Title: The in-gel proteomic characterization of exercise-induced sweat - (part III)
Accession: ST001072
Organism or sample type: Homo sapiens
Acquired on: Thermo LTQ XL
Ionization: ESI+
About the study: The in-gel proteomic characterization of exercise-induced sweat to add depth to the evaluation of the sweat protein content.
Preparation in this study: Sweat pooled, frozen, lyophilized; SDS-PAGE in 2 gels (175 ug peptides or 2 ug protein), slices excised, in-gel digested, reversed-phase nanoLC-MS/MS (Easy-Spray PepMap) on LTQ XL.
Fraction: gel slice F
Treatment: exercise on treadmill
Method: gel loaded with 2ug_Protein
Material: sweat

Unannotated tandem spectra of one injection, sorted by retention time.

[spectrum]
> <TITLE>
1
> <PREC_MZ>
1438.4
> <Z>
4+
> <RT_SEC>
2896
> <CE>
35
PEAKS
1201.8=8%|1250.6=9%|
1252.4=9%|1256.6=18%|
1293.1=100%|1294.1=7%|
1329.3=7%|1355.0=4%|
1365.8=58%|1548.0=21%|
1553.5=12%|1601.9=53%|
1602.8=4%|1699.0=7%

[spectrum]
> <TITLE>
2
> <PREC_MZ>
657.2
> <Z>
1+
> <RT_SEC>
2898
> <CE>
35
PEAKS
204.0=33%|274.2=11%|
292.0=13%|366.2=100%|
453.8=3%|542.9=5%|
637.6=3%|638.4=6%|
639.2=12%

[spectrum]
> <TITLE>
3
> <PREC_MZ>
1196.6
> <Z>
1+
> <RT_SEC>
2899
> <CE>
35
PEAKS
452.4=3%|469.3=3%|
693.5=6%|710.5=100%|
825.7=3%|1131.8=6%|
1134.6=5%|1148.4=5%|
1160.7=4%|1161.7=6%|
1166.8=3%|1178.7=58%|
1179.7=41%

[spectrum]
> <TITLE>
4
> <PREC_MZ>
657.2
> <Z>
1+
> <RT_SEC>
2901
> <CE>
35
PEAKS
204.1=31%|274.2=14%|
292.1=12%|366.1=100%|
597.8=3%|638.5=6%|
639.2=13%

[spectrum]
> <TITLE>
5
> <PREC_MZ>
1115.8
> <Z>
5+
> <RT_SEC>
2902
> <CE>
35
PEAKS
964.5=15%|1054.1=14%|
1056.3=15%|1099.1=19%|
1099.9=31%|1100.7=18%|
1103.5=100%|1175.7=14%|
1200.3=16%|1213.0=14%|
1229.5=36%|1257.6=25%|
1343.7=16%|1446.1=17%

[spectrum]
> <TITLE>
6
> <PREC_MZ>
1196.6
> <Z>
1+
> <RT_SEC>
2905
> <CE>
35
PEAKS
600.4=3%|675.4=4%|
710.6=100%|922.4=4%|
1052.6=4%|1134.8=4%|
1160.7=3%|1161.7=10%|
1162.7=3%|1165.6=3%|
1166.7=5%|1178.1=12%|
1178.8=41%|1179.8=34%

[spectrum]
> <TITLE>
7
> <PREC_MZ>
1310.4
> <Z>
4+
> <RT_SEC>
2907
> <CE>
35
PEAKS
710.5=100%|711.6=28%|
1121.9=9%|1140.7=9%|
1154.3=7%|1275.6=7%|
1279.3=7%|1287.9=7%|
1291.8=32%|1292.7=52%|
1293.7=32%|1466.4=13%|
1701.1=8%|1701.9=7%

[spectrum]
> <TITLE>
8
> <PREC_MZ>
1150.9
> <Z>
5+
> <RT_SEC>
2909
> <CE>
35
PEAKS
657.2=6%|1092.8=9%|
1110.8=11%|1130.8=8%|
1133.2=6%|1161.2=8%|
1201.7=28%|1234.1=23%|
1238.0=7%|1274.5=100%|
1275.2=8%|1293.1=8%|
1325.3=9%|1365.7=23%

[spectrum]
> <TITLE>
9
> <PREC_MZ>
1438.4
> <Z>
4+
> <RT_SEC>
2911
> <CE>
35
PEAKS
1201.9=7%|1250.6=9%|
1251.2=4%|1252.3=7%|
1256.8=17%|1293.1=100%|
1294.0=11%|1366.0=93%|
1499.5=5%|1548.1=24%|
1553.6=5%|1602.2=65%|
1603.0=9%|1699.1=13%

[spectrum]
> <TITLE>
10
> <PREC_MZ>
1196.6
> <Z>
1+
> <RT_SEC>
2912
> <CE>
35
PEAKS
469.2=4%|693.6=6%|
710.5=100%|922.7=7%|
1004.7=5%|1052.7=5%|
1131.7=5%|1134.5=5%|
1135.2=6%|1160.7=5%|
1161.7=11%|1166.5=6%|
1178.7=62%|1179.6=46%

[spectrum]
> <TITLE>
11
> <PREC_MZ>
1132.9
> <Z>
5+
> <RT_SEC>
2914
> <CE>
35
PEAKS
1064.9=67%|1065.9=45%|
1105.5=42%|1106.5=33%|
1114.9=41%|1115.8=60%|
1120.1=31%|1175.2=45%|
1197.7=43%|1201.7=60%|
1211.5=100%|1252.0=55%|
1266.2=46%|1432.3=31%

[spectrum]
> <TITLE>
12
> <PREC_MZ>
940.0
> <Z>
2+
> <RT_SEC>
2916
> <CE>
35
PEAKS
487.4=6%|600.5=4%|
710.5=100%|711.5=25%|
788.3=5%|902.7=20%|
921.7=10%|922.5=30%|
923.4=9%|926.2=4%|
1090.6=3%|1202.8=3%|
1362.2=4%|1391.2=5%

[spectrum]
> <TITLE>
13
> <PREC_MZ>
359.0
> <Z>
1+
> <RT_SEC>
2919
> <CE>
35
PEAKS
268.0=10%|269.0=20%|
270.0=27%|271.1=11%|
288.9=4%|314.8=5%|
318.2=5%|323.1=6%|
327.0=10%|331.1=6%|
340.4=20%|341.1=100%|
342.2=5%|343.1=5%

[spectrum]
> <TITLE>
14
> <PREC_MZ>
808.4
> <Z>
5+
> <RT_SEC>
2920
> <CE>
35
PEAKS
599.6=28%|774.6=52%|
851.7=21%|884.4=24%|
918.6=21%|925.2=27%|
935.2=39%|939.7=75%|
942.1=22%|947.9=100%|
963.3=23%|967.9=96%|
980.9=63%|1095.3=20%

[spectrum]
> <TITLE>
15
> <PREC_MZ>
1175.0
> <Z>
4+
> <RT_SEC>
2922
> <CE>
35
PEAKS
952.5=13%|993.3=16%|
1033.5=15%|1074.2=18%|
1093.7=13%|1128.7=10%|
1134.4=42%|1137.8=9%|
1153.2=11%|1156.3=13%|
1159.5=9%|1201.9=100%|
1255.3=9%|1323.9=12%

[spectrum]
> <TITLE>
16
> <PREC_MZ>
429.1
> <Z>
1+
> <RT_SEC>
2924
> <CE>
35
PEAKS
318.9=7%|341.0=100%|
358.2=9%|359.0=4%|
410.6=5%|411.3=3%

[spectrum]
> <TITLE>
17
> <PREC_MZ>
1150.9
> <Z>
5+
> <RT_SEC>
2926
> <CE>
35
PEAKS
657.2=12%|992.8=9%|
1092.9=23%|1133.2=19%|
1201.8=36%|1234.0=30%|
1238.1=27%|1242.5=10%|
1274.5=100%|1293.0=30%|
1329.2=24%|1347.2=13%|
1365.9=54%|1480.3=9%

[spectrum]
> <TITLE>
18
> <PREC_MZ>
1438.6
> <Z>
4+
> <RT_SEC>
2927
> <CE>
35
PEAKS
1202.3=9%|1250.6=8%|
1252.9=7%|1256.6=19%|
1293.1=100%|1293.9=9%|
1366.0=65%|1520.8=9%|
1548.1=8%|1548.7=17%|
1553.8=10%|1602.1=74%|
1699.1=14%|1723.9=18%

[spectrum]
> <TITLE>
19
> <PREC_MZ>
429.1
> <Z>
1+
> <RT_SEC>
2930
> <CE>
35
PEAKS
318.9=5%|341.0=100%|
358.5=11%|410.3=3%|
411.0=6%

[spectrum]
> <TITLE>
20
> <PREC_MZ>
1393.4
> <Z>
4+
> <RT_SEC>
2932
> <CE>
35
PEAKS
1238.5=63%|1282.8=71%|
1288.5=92%|1296.2=71%|
1304.3=56%|1375.6=93%|
1427.8=63%|1639.4=85%|
1665.6=67%|1720.3=100%|
1740.4=62%|1799.4=57%|
1831.5=76%|1923.9=60%

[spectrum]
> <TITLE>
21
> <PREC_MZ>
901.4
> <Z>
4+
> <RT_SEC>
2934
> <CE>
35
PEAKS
473.3=15%|725.7=22%|
846.8=71%|851.1=100%|
871.7=23%|971.6=14%|
992.5=17%|1128.3=20%|
1129.1=16%|1134.1=21%|
1134.9=31%|1135.9=19%|
1173.9=15%|1206.6=27%

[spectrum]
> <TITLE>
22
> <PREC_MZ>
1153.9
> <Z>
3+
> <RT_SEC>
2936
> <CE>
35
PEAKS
1090.1=54%|1091.6=54%|
1095.5=57%|1112.2=59%|
1120.5=100%|1127.8=47%|
1135.7=47%|1137.0=53%|
1219.7=70%|1286.9=57%|
1307.0=86%|1317.8=60%|
1368.5=57%|1656.8=76%

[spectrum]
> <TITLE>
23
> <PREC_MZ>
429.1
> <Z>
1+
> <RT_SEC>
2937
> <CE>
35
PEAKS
319.0=5%|341.0=100%|
357.7=3%|358.6=10%|
410.5=3%|411.1=5%

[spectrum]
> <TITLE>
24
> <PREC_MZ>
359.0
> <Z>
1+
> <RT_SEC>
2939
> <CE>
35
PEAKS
265.1=3%|268.0=6%|
269.0=14%|270.0=21%|
271.0=7%|288.0=3%|
299.2=3%|315.1=4%|
317.9=4%|327.1=7%|
341.0=100%|342.1=7%|
343.1=3%|358.7=6%

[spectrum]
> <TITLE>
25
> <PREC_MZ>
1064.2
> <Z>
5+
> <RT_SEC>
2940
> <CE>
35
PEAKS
1031.2=18%|1032.4=12%|
1034.1=17%|1036.9=11%|
1037.7=32%|1043.0=12%|
1045.8=11%|1157.7=22%|
1179.6=100%|1196.9=29%|
1201.4=88%|1243.4=10%|
1268.4=10%|1332.7=11%

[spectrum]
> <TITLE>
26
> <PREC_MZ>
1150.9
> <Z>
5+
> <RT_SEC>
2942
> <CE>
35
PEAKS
1092.7=13%|1111.4=10%|
1122.1=16%|1132.7=10%|
1133.7=11%|1165.3=10%|
1197.5=9%|1201.7=45%|
1234.1=20%|1238.1=10%|
1274.5=100%|1292.9=15%|
1365.9=44%|1553.7=9%

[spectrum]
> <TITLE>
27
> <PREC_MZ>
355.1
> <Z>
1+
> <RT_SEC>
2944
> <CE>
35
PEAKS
267.0=100%|285.1=13%|
337.2=4%|339.3=4%

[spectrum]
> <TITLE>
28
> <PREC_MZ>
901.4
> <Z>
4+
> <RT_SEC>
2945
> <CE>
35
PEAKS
473.4=15%|782.0=10%|
846.9=53%|851.3=100%|
861.3=9%|871.7=25%|
992.7=10%|1021.4=12%|
1045.2=10%|1128.8=10%|
1134.8=34%|1135.9=15%|
1206.6=15%|1207.6=9%

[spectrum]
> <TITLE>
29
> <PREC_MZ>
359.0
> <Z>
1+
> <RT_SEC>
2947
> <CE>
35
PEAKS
268.0=7%|269.0=14%|
270.1=19%|271.0=6%|
298.9=3%|312.9=6%|
315.0=4%|322.9=4%|
327.0=8%|340.0=14%|
341.0=100%|341.9=4%|
358.9=4%

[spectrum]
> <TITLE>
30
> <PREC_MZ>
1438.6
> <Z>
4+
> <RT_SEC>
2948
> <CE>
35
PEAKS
1250.5=14%|1251.1=12%|
1256.6=17%|1293.2=100%|
1294.4=9%|1366.1=27%|
1400.9=11%|1414.5=9%|
1420.9=10%|1548.1=34%|
1553.5=14%|1602.0=93%|
1698.9=20%|1724.0=18%

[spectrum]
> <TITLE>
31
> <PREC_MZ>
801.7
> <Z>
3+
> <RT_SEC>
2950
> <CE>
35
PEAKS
469.4=16%|548.0=14%|
597.5=7%|723.9=13%|
790.1=6%|895.4=6%|
904.0=13%|904.7=5%|
939.6=14%|959.3=9%|
968.2=32%|1041.8=20%|
1106.4=15%|1115.3=100%

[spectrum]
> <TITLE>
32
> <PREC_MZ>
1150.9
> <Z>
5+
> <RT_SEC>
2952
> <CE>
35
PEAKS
938.3=9%|1118.9=7%|
1122.0=11%|1123.3=9%|
1125.1=9%|1131.7=9%|
1133.2=7%|1165.2=11%|
1201.8=29%|1234.1=54%|
1238.0=13%|1274.4=100%|
1365.8=54%|1377.3=7%

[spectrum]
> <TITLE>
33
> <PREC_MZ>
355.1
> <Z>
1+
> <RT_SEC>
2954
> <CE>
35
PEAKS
267.0=100%|285.0=14%|
337.0=4%|339.0=4%

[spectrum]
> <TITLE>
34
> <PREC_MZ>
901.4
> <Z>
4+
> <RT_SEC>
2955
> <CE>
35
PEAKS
473.4=14%|725.6=14%|
847.0=52%|851.2=100%|
871.6=15%|872.2=15%|
888.5=10%|992.5=13%|
1044.7=14%|1128.5=11%|
1134.1=12%|1135.0=25%|
1135.9=21%|1206.7=16%

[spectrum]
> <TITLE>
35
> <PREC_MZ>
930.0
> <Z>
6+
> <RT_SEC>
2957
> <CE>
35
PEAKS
758.6=68%|854.1=42%|
903.4=49%|907.1=100%|
915.7=31%|943.4=29%|
960.6=68%|968.5=30%|
998.6=30%|1129.5=40%|
1133.5=46%|1201.0=77%|
1205.3=82%|1220.3=40%

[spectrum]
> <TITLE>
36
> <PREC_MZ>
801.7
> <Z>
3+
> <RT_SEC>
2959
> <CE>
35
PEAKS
469.3=41%|548.0=19%|
597.4=16%|604.4=13%|
724.0=27%|904.2=27%|
939.6=26%|959.7=12%|
968.2=75%|1041.7=36%|
1106.3=28%|1115.1=100%|
1115.7=72%|1196.8=14%

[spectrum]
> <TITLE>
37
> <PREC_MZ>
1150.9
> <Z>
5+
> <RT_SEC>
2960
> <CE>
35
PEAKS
657.3=7%|1122.2=6%|
1132.7=11%|1133.7=8%|
1161.9=6%|1201.9=28%|
1234.1=19%|1274.4=100%|
1275.7=6%|1286.3=6%|
1293.1=17%|1329.5=8%|
1365.6=34%|1405.3=6%

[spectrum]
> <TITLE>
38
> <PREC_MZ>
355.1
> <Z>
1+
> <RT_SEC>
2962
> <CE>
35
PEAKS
267.0=100%|285.0=16%|
338.9=6%

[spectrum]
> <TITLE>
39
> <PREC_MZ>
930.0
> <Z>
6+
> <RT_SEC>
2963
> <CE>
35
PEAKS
758.6=86%|882.2=47%|
900.1=44%|903.8=70%|
907.1=87%|960.9=56%|
998.7=40%|1110.8=40%|
1133.6=81%|1138.5=39%|
1145.0=31%|1183.7=47%|
1200.9=51%|1205.5=100%

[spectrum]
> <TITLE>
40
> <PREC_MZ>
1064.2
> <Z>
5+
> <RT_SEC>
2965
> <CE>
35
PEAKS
869.2=12%|996.8=12%|
1008.0=15%|1034.2=22%|
1045.0=10%|1046.8=11%|
1052.4=19%|1148.0=17%|
1158.1=71%|1179.5=48%|
1196.7=13%|1201.2=100%|
1283.9=17%|1474.6=15%

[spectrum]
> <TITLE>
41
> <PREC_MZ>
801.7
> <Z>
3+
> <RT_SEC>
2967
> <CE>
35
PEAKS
469.3=33%|547.8=20%|
597.4=17%|723.9=40%|
790.2=13%|903.9=18%|
904.5=20%|939.5=32%|
968.2=83%|1041.9=37%|
1106.1=17%|1106.8=16%|
1115.0=100%|1115.7=91%

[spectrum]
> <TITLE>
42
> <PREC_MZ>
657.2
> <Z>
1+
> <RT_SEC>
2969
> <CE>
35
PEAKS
186.1=4%|204.1=40%|
274.0=19%|291.9=12%|
366.2=100%|436.2=4%|
542.8=4%|569.0=3%|
597.8=5%|620.9=6%|
638.4=6%|639.1=19%|
640.0=6%|647.4=7%

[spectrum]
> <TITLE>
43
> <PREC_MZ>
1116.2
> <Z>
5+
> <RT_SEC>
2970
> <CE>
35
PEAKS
943.4=27%|1056.0=30%|
1075.3=30%|1097.8=27%|
1099.7=89%|1100.4=62%|
1103.5=100%|1171.4=26%|
1228.9=45%|1257.3=66%|
1285.5=33%|1289.2=26%|
1343.6=72%|1414.3=27%

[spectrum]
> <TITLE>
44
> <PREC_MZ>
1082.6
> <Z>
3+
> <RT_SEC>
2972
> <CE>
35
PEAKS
907.9=86%|964.5=100%|
1031.0=23%|1041.8=26%|
1050.6=19%|1062.9=20%|
1064.3=45%|1067.2=30%|
1068.3=21%|1104.5=49%|
1126.3=20%|1162.9=25%|
1318.8=84%|1432.0=21%

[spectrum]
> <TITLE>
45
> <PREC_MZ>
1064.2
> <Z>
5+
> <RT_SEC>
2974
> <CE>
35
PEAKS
1011.7=29%|1015.2=20%|
1034.3=55%|1046.8=21%|
1049.2=19%|1050.1=16%|
1129.3=20%|1158.3=35%|
1179.5=100%|1180.1=27%|
1197.1=35%|1201.0=77%|
1201.7=79%|1259.4=24%

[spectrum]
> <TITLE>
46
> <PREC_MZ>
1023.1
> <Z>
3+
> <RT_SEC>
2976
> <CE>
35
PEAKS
520.4=36%|667.4=64%|
778.9=29%|835.5=100%|
895.7=39%|935.5=39%|
992.6=45%|996.5=99%|
1192.4=29%|1201.3=51%|
1380.5=33%|1398.6=78%|
1428.8=34%|1511.7=31%

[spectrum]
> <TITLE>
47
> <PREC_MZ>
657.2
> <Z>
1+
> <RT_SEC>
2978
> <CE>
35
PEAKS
204.1=31%|274.1=14%|
291.6=6%|292.3=8%|
366.1=100%|542.8=4%|
597.4=9%|598.4=4%|
611.4=4%|621.5=8%|
626.2=4%|629.1=5%|
638.7=34%|639.7=11%

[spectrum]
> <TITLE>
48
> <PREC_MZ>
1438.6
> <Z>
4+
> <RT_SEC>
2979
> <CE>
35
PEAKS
1250.8=9%|1253.0=19%|
1256.7=24%|1293.2=100%|
1294.0=17%|1329.4=15%|
1341.7=11%|1366.0=96%|
1421.2=7%|1548.1=30%|
1553.4=11%|1556.7=7%|
1601.9=54%|1602.6=46%

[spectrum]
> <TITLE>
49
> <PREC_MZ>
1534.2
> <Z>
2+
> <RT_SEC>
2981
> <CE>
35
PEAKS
1049.3=38%|1118.0=44%|
1436.9=49%|1481.2=59%|
1493.7=36%|1496.7=100%|
1509.1=53%|1570.7=37%|
1587.2=79%|1670.0=48%|
1672.4=55%|1678.1=49%|
1780.0=36%|1870.2=40%

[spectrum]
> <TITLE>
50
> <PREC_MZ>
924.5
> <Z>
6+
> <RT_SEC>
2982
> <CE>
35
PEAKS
714.8=49%|780.1=100%|
849.9=55%|875.6=47%|
901.6=52%|907.2=50%|
911.3=49%|968.6=96%|
992.0=63%|1004.5=55%|
1029.3=74%|1054.3=52%|
1126.6=59%|1138.5=82%

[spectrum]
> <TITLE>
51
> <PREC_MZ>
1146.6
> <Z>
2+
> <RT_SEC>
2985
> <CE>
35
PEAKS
621.6=13%|692.4=11%|
763.7=23%|864.3=22%|
876.8=12%|964.5=10%|
975.8=11%|1046.5=18%|
1126.6=11%|1131.3=11%|
1416.6=12%|1428.8=100%|
1429.8=55%|1500.0=26%

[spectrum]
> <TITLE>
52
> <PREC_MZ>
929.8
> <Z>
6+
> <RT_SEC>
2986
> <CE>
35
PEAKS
758.5=66%|881.8=40%|
896.4=58%|911.4=88%|
912.1=52%|915.6=62%|
1031.3=38%|1043.8=38%|
1133.4=100%|1161.9=51%|
1182.1=54%|1182.9=37%|
1200.8=63%|1205.2=53%

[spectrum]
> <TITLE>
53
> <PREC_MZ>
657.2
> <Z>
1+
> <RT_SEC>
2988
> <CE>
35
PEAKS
204.0=33%|274.2=14%|
291.6=4%|292.3=11%|
366.1=100%|521.1=6%|
543.1=9%|563.0=4%|
597.8=7%|608.3=4%|
611.1=4%|621.2=6%|
638.6=18%|639.4=23%

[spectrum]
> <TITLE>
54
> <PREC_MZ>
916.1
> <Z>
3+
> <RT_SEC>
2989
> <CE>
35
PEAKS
416.4=9%|544.5=7%|
786.3=6%|852.4=6%|
898.1=12%|999.8=5%|
1102.3=27%|1157.3=6%|
1230.1=15%|1230.8=11%|
1278.1=5%|1286.9=100%|
1287.9=5%|1432.7=5%

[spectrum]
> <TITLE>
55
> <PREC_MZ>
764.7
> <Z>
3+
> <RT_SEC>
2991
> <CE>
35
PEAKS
621.5=36%|650.6=36%|
692.5=53%|693.5=86%|
705.0=60%|730.9=34%|
746.4=100%|747.3=94%|
753.8=33%|801.1=71%|
836.5=65%|876.7=47%|
959.5=65%|1073.6=89%

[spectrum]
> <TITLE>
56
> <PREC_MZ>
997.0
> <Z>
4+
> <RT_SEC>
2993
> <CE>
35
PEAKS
979.3=33%|1022.6=58%|
1040.3=30%|1097.8=40%|
1171.4=100%|1235.9=35%|
1244.7=88%|1245.3=93%|
1262.7=56%|1301.4=98%|
1346.1=71%|1358.0=32%|
1482.2=37%|1483.0=37%

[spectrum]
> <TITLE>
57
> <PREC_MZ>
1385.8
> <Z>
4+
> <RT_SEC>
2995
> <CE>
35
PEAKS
1000.9=21%|1250.8=26%|
1262.3=23%|1276.1=22%|
1320.9=49%|1344.7=25%|
1359.6=40%|1368.0=100%|
1451.9=23%|1497.3=94%|
1501.3=21%|1628.1=60%|
1700.4=33%|1864.9=42%

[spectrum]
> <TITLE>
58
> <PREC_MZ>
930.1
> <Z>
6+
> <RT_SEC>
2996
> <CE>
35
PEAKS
758.5=95%|858.3=42%|
882.2=53%|903.7=66%|
907.3=100%|943.6=39%|
960.9=83%|980.5=45%|
999.5=43%|1037.6=39%|
1138.3=47%|1144.9=51%|
1201.0=82%|1205.2=82%

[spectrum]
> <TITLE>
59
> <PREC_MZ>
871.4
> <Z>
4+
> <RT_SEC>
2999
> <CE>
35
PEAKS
544.4=59%|725.2=19%|
799.5=60%|800.5=20%|
811.7=18%|828.6=21%|
852.3=23%|853.3=67%|
856.9=23%|997.5=35%|
1087.6=27%|1148.9=42%|
1198.4=100%|1201.7=19%

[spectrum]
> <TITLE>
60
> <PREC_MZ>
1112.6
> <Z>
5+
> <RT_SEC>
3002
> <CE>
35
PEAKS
836.8=36%|959.2=79%|
1045.6=35%|1053.2=93%|
1171.3=64%|1172.0=58%|
1196.4=49%|1201.5=93%|
1225.1=100%|1253.2=42%|
1253.9=31%|1282.0=39%|
1334.6=40%|1438.5=33%

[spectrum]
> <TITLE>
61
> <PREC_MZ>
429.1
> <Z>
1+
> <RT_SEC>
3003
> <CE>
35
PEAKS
319.0=6%|341.0=100%|
358.3=5%|358.9=5%|
411.1=7%

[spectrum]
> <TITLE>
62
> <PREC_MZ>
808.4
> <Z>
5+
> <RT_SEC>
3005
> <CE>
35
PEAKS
767.5=31%|774.5=30%|
789.4=19%|790.2=18%|
851.5=27%|884.7=18%|
930.4=19%|935.0=20%|
939.4=66%|941.9=22%|
947.8=73%|967.8=100%|
980.7=42%|1123.7=20%

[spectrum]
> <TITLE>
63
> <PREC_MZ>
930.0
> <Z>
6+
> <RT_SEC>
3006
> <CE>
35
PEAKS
758.5=65%|858.6=40%|
903.8=57%|907.1=32%|
957.6=24%|961.0=71%|
972.8=26%|1133.2=25%|
1138.8=26%|1144.4=36%|
1179.4=35%|1183.7=46%|
1201.3=56%|1205.5=100%

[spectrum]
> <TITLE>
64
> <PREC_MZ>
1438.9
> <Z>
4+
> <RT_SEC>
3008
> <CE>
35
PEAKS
1093.7=26%|1292.8=49%|
1322.3=35%|1341.1=23%|
1357.9=27%|1358.8=48%|
1375.5=27%|1409.0=23%|
1410.8=45%|1420.2=33%|
1553.2=29%|1569.2=50%|
1602.0=100%|1682.2=54%

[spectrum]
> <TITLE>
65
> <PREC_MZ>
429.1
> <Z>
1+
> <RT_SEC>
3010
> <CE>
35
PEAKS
318.9=6%|341.0=100%|
358.5=13%|411.0=7%

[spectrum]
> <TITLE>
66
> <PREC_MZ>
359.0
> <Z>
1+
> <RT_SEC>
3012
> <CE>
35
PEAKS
232.2=3%|267.9=3%|
269.0=12%|270.0=14%|
271.0=6%|287.9=6%|
315.1=4%|318.0=5%|
326.8=6%|330.3=4%|
341.0=100%|342.2=5%

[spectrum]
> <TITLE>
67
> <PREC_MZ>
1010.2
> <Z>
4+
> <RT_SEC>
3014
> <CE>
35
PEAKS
759.3=21%|943.6=50%|
944.7=33%|948.0=24%|
968.1=30%|994.7=45%|
1098.6=22%|1216.1=22%|
1252.2=34%|1297.9=26%|
1298.7=22%|1306.0=23%|
1427.8=35%|1491.8=100%

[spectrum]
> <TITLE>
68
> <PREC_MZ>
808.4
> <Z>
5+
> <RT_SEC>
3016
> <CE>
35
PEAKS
767.7=22%|790.1=24%|
851.4=30%|889.8=25%|
918.8=17%|925.0=21%|
930.6=25%|935.1=19%|
939.6=78%|941.9=20%|
947.8=100%|968.0=90%|
968.9=19%|980.8=64%

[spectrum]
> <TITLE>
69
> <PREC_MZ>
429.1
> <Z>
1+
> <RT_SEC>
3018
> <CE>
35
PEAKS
318.9=6%|341.0=100%|
358.1=6%|358.8=7%|
411.1=6%

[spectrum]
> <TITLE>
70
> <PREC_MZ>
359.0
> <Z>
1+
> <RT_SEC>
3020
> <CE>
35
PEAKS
232.2=5%|264.9=3%|
268.0=5%|269.0=16%|
270.0=21%|271.1=10%|
312.9=5%|317.2=3%|
318.0=3%|323.0=5%|
327.0=10%|340.4=12%|
341.0=100%|342.2=8%

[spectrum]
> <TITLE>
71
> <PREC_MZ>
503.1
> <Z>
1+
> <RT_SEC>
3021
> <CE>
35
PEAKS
221.2=6%|265.0=5%|
281.0=100%|298.7=7%|
341.1=15%|388.8=3%|
409.0=3%|415.2=25%|
443.3=4%|457.2=4%|
467.0=5%|484.3=9%|
485.1=15%|486.2=3%

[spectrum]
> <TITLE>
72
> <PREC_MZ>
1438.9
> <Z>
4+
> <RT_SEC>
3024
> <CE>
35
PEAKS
829.2=12%|1202.2=11%|
1293.1=100%|1294.1=10%|
1330.7=13%|1366.2=13%|
1481.0=11%|1541.7=10%|
1548.3=20%|1571.0=15%|
1578.1=12%|1602.1=22%|
1602.8=10%|1698.8=13%

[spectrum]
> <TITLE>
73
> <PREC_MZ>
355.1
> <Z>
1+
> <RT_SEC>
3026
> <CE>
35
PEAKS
267.0=100%|284.9=15%|
339.1=5%

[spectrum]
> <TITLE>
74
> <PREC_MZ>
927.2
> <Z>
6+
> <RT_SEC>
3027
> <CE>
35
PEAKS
758.8=51%|780.1=53%|
858.7=54%|903.9=57%|
910.7=43%|957.4=42%|
972.8=93%|1047.5=89%|
1048.3=81%|1138.5=44%|
1144.3=74%|1178.3=82%|
1179.5=52%|1201.6=100%

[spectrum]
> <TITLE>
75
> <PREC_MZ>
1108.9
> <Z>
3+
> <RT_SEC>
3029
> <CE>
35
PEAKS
611.3=8%|1000.0=6%|
1064.5=6%|1243.1=26%|
1243.8=44%|1300.7=22%|
1301.5=22%|1357.9=100%|
1358.7=20%|1414.0=6%|
1414.7=52%|1449.7=22%|
1450.4=47%|1499.7=7%

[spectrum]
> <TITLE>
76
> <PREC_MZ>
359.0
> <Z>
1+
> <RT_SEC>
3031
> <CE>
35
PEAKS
269.1=14%|270.0=17%|
271.1=9%|317.0=4%|
319.0=3%|326.9=6%|
340.9=100%|341.8=4%|
342.8=3%

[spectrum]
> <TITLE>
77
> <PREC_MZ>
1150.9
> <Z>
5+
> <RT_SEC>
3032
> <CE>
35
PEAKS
871.4=34%|924.2=54%|
1021.0=28%|1108.7=31%|
1117.0=28%|1130.0=27%|
1137.4=51%|1233.8=42%|
1274.2=100%|1275.2=44%|
1365.7=39%|1387.8=26%|
1437.4=25%|1852.7=46%

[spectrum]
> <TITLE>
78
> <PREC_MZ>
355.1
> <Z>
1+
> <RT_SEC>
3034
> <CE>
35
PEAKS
267.0=100%|284.9=14%|
337.0=5%|339.1=5%

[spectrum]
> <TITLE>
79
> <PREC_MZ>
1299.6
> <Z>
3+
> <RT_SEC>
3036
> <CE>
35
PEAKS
867.6=6%|1121.2=4%|
1202.1=5%|1242.8=5%|
1282.6=5%|1381.6=8%|
1402.2=4%|1411.0=7%|
1516.1=100%|1517.0=29%|
1589.6=36%|1590.5=14%|
1654.4=9%|1710.4=4%

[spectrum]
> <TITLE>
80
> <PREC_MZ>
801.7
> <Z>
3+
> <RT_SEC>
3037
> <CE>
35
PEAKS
469.5=18%|547.9=10%|
597.4=12%|724.0=19%|
742.4=8%|765.2=7%|
782.9=23%|783.9=13%|
895.4=10%|904.2=18%|
939.4=18%|968.1=22%|
1041.7=22%|1115.1=100%

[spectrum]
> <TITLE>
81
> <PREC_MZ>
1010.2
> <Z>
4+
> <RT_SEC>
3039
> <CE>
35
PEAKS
759.5=29%|872.6=63%|
873.8=38%|943.5=67%|
944.6=42%|968.1=29%|
990.4=27%|992.9=31%|
994.3=44%|1113.7=30%|
1298.3=100%|1363.6=33%|
1491.5=88%|1492.3=68%

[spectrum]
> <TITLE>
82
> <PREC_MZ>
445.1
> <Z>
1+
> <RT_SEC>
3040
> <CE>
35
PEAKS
331.1=4%|341.1=18%|
351.0=9%|358.6=4%|
409.0=4%|427.0=19%|
428.0=4%|429.1=100%

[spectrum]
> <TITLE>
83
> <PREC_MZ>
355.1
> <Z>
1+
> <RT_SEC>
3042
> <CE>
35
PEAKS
267.0=100%|284.9=14%|
337.1=4%|339.0=4%

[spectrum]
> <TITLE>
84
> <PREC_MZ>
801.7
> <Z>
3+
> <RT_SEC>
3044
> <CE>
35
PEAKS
469.4=20%|548.1=17%|
633.0=9%|723.9=14%|
784.2=9%|904.2=18%|
939.6=22%|968.3=40%|
969.0=8%|1041.8=20%|
1106.2=14%|1107.0=9%|
1115.4=100%|1116.4=20%

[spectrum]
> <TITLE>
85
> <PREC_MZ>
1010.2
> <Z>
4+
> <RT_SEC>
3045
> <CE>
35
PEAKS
759.5=38%|943.7=77%|
944.6=29%|947.8=40%|
951.8=37%|995.4=28%|
1113.6=34%|1178.6=32%|
1252.7=27%|1265.2=35%|
1298.2=62%|1363.7=35%|
1427.8=53%|1491.5=100%

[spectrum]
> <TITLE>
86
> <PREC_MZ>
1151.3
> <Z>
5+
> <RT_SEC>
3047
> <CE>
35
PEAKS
501.2=32%|668.2=30%|
940.8=28%|1107.1=40%|
1113.0=29%|1121.0=39%|
1128.8=32%|1136.4=36%|
1233.9=47%|1246.2=29%|
1273.8=100%|1372.6=32%|
1460.4=43%|1466.3=27%

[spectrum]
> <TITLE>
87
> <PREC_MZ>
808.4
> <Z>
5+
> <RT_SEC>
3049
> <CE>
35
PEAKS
771.1=25%|774.5=37%|
790.4=23%|884.5=22%|
918.8=41%|925.4=21%|
935.3=56%|939.5=71%|
947.8=100%|948.5=29%|
967.9=55%|975.0=20%|
980.9=36%|1001.2=27%

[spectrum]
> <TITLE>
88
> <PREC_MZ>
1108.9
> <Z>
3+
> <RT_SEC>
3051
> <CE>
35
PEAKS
1000.0=8%|1064.7=13%|
1065.7=8%|1243.2=52%|
1244.0=48%|1300.7=28%|
1301.5=32%|1357.6=60%|
1358.4=100%|1414.1=35%|
1414.9=57%|1450.0=77%|
1450.9=22%|1499.5=11%

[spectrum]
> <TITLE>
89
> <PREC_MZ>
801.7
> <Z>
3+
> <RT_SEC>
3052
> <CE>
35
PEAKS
469.5=24%|547.7=17%|
597.3=11%|724.0=24%|
783.3=15%|904.2=33%|
939.5=16%|968.2=40%|
1041.5=21%|1042.2=15%|
1106.5=22%|1114.9=27%|
1115.5=100%|1196.7=11%

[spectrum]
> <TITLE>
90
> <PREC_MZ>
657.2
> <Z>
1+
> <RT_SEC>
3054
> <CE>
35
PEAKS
204.1=30%|274.1=23%|
292.1=16%|366.1=100%|
441.0=6%|543.0=12%|
563.1=10%|594.4=10%|
597.8=9%|610.8=6%|
613.1=7%|621.2=9%|
639.0=38%|640.3=13%

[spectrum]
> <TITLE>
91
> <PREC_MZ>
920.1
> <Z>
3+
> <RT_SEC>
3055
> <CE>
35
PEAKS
554.0=54%|610.4=100%|
666.4=44%|667.2=46%|
701.4=72%|757.7=72%|
803.0=37%|901.9=52%|
905.6=31%|1056.6=69%|
1155.7=75%|1156.7=35%|
1226.7=42%|1227.8=34%
